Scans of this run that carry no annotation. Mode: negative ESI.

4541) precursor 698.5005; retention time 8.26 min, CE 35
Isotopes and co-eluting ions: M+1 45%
strong (>30%): 100.934 115.921 158.976
medium (5-30%): 186.931 206.895 220.032 354.921 409.190 652.342

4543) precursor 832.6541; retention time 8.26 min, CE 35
strong (>30%): 281.247 283.263 772.583
medium (5-30%): 112.985 224.068 284.735 482.794 654.349 657.157 687.413 690.970 786.445 819.573
weak (<5%): 181.790

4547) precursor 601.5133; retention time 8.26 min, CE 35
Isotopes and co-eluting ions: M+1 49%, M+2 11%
strong (>30%): 147.311 173.405
medium (5-30%): 86.683 93.404 96.275 96.477 121.442 142.354 147.292 147.302 147.321 147.330 147.339 436.613 465.273 495.267

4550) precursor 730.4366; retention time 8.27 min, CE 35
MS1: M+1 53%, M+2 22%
strong (>30%): 463.290 553.341 595.388 685.439
medium (5-30%): 158.975 462.288 552.338 594.385
weak (<5%): 95.020 99.878 232.244 297.365 334.898 342.025 410.195 448.280 540.373 553.757

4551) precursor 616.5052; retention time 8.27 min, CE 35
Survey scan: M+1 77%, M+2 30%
strong (>30%): 481.297 571.348
medium (5-30%): 175.065 237.220 249.850 255.232 259.294 264.843 281.095 357.688 456.778 462.037 463.290 480.295 498.815 535.233 549.523 555.316 571.395

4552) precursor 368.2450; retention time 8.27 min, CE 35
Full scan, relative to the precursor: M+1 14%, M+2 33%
strong (>30%): 224.076 296.097 324.092
medium (5-30%): 93.130 156.997 199.045 218.230 236.081 245.871 254.769 320.036

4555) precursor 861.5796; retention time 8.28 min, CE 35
strong (>30%): 801.646
medium (5-30%): 98.043 104.855 105.027 115.009 134.037 142.156 157.947 187.981 290.911 460.089 747.591

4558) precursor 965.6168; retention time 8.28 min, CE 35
strong (>30%): 99.003 108.936 112.985 114.937 140.131 147.176 153.200 153.835 156.807 257.900 346.043 769.613

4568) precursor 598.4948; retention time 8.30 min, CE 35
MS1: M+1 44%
strong (>30%): 552.535
medium (5-30%): 128.838 174.955 191.851 203.110 487.346 491.466 598.494

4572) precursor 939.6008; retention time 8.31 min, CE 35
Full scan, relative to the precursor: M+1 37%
strong (>30%): 107.846 112.985 158.124 159.018 171.037 173.814 180.025 180.217 180.869 197.050 228.778 263.709 371.447 446.104 743.610

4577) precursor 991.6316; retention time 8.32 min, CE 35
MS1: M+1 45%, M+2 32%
strong (>30%): 111.883 112.985 143.037 190.112 209.001 375.668 381.976 440.037 656.394

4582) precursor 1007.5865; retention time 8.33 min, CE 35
strong (>30%): 99.952 104.915 133.128 144.180 182.864 203.920 225.866 582.816 605.968 608.031 808.626

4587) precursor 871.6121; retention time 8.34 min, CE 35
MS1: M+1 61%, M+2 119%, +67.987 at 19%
strong (>30%): 110.975 112.985 129.144 130.044 187.931 203.939 441.826 811.180

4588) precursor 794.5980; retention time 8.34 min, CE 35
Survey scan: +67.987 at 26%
strong (>30%): 748.592 794.596
medium (5-30%): 93.130 98.900 135.149 164.944 200.044 207.923 233.857 271.237 293.049 672.835 744.609

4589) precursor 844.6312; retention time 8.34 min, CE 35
strong (>30%): 135.868 158.974 161.102 259.051 438.373 452.431 459.773 491.889 796.639
medium (5-30%): 102.892 121.943 146.063 149.039

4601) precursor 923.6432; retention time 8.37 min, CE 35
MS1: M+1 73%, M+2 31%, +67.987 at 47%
strong (>30%): 110.005 112.985 127.979 258.208 305.800 356.244 424.677 547.226 558.785 577.673 795.636 809.561 877.543

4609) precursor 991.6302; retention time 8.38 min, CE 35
strong (>30%): 119.002 139.850 162.022 170.880 374.138 406.155 422.434 446.770 829.587 837.518

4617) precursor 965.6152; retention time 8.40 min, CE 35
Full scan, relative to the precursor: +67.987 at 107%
strong (>30%): 102.855 112.985 143.137 161.880 178.121 260.075 289.816 304.744 314.866 317.084 400.492 908.503

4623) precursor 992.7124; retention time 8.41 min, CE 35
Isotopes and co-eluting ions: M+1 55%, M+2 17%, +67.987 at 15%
strong (>30%): 992.712
medium (5-30%): 602.452 830.661
weak (<5%): 172.217 253.003 448.801 549.670 670.626 710.271

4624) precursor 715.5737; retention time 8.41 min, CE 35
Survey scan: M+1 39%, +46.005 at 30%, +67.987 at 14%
strong (>30%): 715.579
medium (5-30%): 140.012 462.414 581.496 669.408
weak (<5%): 130.859 185.201 189.954 434.435 542.926 636.473 655.665 713.380

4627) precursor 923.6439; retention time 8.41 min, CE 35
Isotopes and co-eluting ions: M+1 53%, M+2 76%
strong (>30%): 110.059 112.985 117.862 137.818 145.860 148.039 240.881 413.002 426.889 563.819 638.652 877.536

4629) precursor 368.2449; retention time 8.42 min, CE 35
strong (>30%): 224.076 296.097 324.092
medium (5-30%): 74.984 94.912 97.055 151.918 183.050 248.026 268.066

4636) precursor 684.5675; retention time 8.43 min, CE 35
strong (>30%): 506.320 638.417
medium (5-30%): 112.985 462.288 505.318 684.566
weak (<5%): 146.814 404.834

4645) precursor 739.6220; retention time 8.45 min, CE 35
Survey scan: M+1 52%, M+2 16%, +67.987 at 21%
strong (>30%): 402.307 668.603 722.614
medium (5-30%): 85.893 127.023 171.224 179.165 239.774 325.287 337.732 344.081 344.669 401.305

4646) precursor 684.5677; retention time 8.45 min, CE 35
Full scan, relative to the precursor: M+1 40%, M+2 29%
strong (>30%): 508.323 640.421
medium (5-30%): 83.912 114.135 153.060 185.147 229.754 367.801 506.317 507.318 594.378 599.166 607.821

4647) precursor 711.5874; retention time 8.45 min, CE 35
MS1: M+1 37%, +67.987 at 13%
strong (>30%): 112.986 192.886 292.130 307.697 316.914 439.135 647.341 711.586

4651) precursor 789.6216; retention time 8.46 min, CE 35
strong (>30%): 111.117 112.101 124.013 125.096 125.910 281.247 301.118 389.876 409.719 492.070 523.337

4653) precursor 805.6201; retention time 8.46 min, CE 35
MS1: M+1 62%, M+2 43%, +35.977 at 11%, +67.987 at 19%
strong (>30%): 630.523 762.610
medium (5-30%): 100.933 115.920 116.945 151.030 158.028 158.974 159.796 199.054 199.795 225.869 403.028 436.457 496.436 628.522 629.520 630.317 672.359 740.629 762.423

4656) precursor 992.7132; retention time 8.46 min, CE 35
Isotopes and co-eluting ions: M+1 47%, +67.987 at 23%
strong (>30%): 992.711
medium (5-30%): 109.867 121.841 127.914 234.841 244.138 250.831 250.847 253.299 342.905 386.273 602.453 683.878 830.660

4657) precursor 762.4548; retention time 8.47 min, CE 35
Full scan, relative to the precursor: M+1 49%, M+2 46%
strong (>30%): 99.961 104.956 110.077 112.985 141.835 159.913 171.957 226.746 243.260 282.226 337.956 386.039

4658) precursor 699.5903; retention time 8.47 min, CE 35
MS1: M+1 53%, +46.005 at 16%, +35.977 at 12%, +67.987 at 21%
strong (>30%): 699.596
medium (5-30%): 253.217 321.174 456.384
weak (<5%): 88.119 245.287

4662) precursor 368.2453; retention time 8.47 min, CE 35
strong (>30%): 224.076 296.096 324.092
medium (5-30%): 122.992 199.045 268.065 334.933

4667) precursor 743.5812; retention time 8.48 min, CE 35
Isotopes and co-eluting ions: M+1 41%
strong (>30%): 328.358 331.342 407.735 697.381
medium (5-30%): 93.979 115.899 116.925 168.997 213.090

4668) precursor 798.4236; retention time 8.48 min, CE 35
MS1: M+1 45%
strong (>30%): 112.985 418.012 454.696 469.905 689.726
medium (5-30%): 94.083 114.078 157.067 176.826

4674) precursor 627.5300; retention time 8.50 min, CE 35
strong (>30%): 147.300 147.310 147.320 147.329 173.401 173.411
medium (5-30%): 86.602 92.172 147.281 147.292 147.338 245.389 349.225 426.657 540.592

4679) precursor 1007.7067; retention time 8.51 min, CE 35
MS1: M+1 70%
strong (>30%): 1007.706
medium (5-30%): 112.921 122.036 152.115 158.207 164.087 185.982 213.761 237.934 251.761 507.283 656.055 845.655

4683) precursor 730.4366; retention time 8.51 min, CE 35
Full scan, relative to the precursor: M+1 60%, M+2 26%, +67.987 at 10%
strong (>30%): 462.288 463.290 553.341 595.388 685.438
medium (5-30%): 152.136 375.240 552.338 594.386 684.435
weak (<5%): 96.011 103.122 179.134 299.055 303.378 325.801 360.793 435.260 528.639

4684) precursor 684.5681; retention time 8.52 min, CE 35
strong (>30%): 506.320 638.416
medium (5-30%): 112.985 505.318
weak (<5%): 100.869 185.064 455.995 552.331 636.672 645.858

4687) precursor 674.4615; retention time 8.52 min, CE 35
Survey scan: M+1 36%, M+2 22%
strong (>30%): 558.409 674.463
medium (5-30%): 99.118 197.115 261.130 345.806 545.865 560.185

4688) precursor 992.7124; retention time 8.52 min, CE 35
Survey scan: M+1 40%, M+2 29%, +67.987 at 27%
strong (>30%): 992.712
medium (5-30%): 115.082 151.194 354.881 685.687 830.662

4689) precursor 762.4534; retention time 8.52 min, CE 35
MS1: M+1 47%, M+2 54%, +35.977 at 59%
strong (>30%): 89.095 105.847 112.984 116.868 129.938 139.081 192.054 513.186 726.481

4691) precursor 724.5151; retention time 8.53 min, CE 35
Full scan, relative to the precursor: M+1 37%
strong (>30%): 100.934 115.921 158.976
medium (5-30%): 101.131 158.969 420.902 528.484 675.821

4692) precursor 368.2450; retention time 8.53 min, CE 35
strong (>30%): 224.076 296.097 324.091
medium (5-30%): 84.039 165.125 177.210 183.049 199.045 246.914

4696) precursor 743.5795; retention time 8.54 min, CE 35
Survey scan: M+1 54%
strong (>30%): 697.380
medium (5-30%): 101.107 103.030 104.882 121.152 146.968 329.228 400.991 403.293 458.526 715.041

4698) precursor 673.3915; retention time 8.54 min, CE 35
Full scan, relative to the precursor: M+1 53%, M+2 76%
strong (>30%): 81.020 129.975 135.074 197.833 331.194 610.625 665.005

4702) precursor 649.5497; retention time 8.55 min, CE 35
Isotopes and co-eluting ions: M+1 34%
strong (>30%): 84.008 89.103 90.938 95.115 106.890 114.953 484.201 613.397

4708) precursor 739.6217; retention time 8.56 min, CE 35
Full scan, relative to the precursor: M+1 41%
strong (>30%): 739.621
medium (5-30%): 221.154 236.105 293.174 429.747
weak (<5%): 109.883 117.046 117.051 118.084 121.090 130.041 184.821 189.184

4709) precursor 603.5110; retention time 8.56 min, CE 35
strong (>30%): 134.051 149.953 499.374 535.965 544.088

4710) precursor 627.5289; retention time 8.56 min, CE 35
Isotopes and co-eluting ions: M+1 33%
strong (>30%): 582.544
medium (5-30%): 283.074 291.166 301.096 430.223 528.292 592.509

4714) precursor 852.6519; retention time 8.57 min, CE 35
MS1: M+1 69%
strong (>30%): 644.596 806.647
medium (5-30%): 119.953 167.920 379.066 487.404 588.318 781.714 804.888

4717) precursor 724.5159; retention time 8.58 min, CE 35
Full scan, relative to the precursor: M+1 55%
strong (>30%): 100.934 115.921 158.976
medium (5-30%): 84.899 85.947 92.935 102.956 103.984 160.915 163.047 289.319 289.913 328.022 450.895 495.001 525.874 598.552 639.242

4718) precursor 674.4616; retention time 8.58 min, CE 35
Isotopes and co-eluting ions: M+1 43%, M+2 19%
strong (>30%): 558.409 674.463
medium (5-30%): 261.130 543.385 628.575 638.569
weak (<5%): 122.149 180.788 257.153 257.896 426.488 491.533

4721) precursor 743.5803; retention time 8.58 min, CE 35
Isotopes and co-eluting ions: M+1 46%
strong (>30%): 189.855 201.014 206.791 218.116 257.993 260.999 471.086 697.382 697.617
medium (5-30%): 91.901 99.050 101.043 106.064 144.052 156.120 161.883 167.966 216.047 241.985 264.142

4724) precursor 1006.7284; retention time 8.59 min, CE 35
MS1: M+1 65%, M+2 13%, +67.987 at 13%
strong (>30%): 1006.729
medium (5-30%): 616.468 844.675
weak (<5%): 111.858 111.862 176.121 193.024 390.372 411.209 416.129 464.659 602.455 955.189

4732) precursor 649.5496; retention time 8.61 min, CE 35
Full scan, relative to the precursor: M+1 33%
strong (>30%): 84.009 96.898 211.908 296.900 352.271 613.393

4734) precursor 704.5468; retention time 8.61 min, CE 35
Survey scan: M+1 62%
strong (>30%): 139.007
medium (5-30%): 184.167 270.788 514.616

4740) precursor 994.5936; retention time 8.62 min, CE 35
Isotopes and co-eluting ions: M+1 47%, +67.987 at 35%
strong (>30%): 112.985 392.752 525.256
medium (5-30%): 112.929 211.885

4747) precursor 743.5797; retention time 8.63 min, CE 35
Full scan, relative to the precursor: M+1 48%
strong (>30%): 138.907 150.999 163.120 188.897 206.092 251.728 255.244 631.790 667.739 697.381
medium (5-30%): 88.876 93.916 96.082 121.099

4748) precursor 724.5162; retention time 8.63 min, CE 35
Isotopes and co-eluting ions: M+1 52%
strong (>30%): 100.934 115.921 158.976
medium (5-30%): 95.900 238.822 295.115 365.875 586.826 693.353

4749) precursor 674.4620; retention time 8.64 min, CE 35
strong (>30%): 558.409 628.580 663.455 674.462
medium (5-30%): 435.051

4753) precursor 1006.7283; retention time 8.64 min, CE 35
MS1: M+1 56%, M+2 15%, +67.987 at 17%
strong (>30%): 1006.728
medium (5-30%): 616.467 844.675
weak (<5%): 98.132 108.859 109.948 111.858 111.862 126.909 234.766 395.684 406.316 471.555 562.449 620.124 661.463 942.786 998.365

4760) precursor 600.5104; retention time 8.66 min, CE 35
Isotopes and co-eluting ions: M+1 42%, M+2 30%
strong (>30%): 77.106 123.895 204.061 223.278 464.274 468.145 497.489 554.323 554.367 560.904 600.508

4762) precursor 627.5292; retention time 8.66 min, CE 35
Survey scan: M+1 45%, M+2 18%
strong (>30%): 107.072 141.965 205.859 245.046

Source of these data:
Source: Homo sapiens
Acquired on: Obitrap ID-X Tribrid
Method: HILIC, negative ESI, metabolomics
Time: 219 days post-mortem
Clinical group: deceased body donor
Decomposition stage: Skeletonised
Material: tibial bone
Title: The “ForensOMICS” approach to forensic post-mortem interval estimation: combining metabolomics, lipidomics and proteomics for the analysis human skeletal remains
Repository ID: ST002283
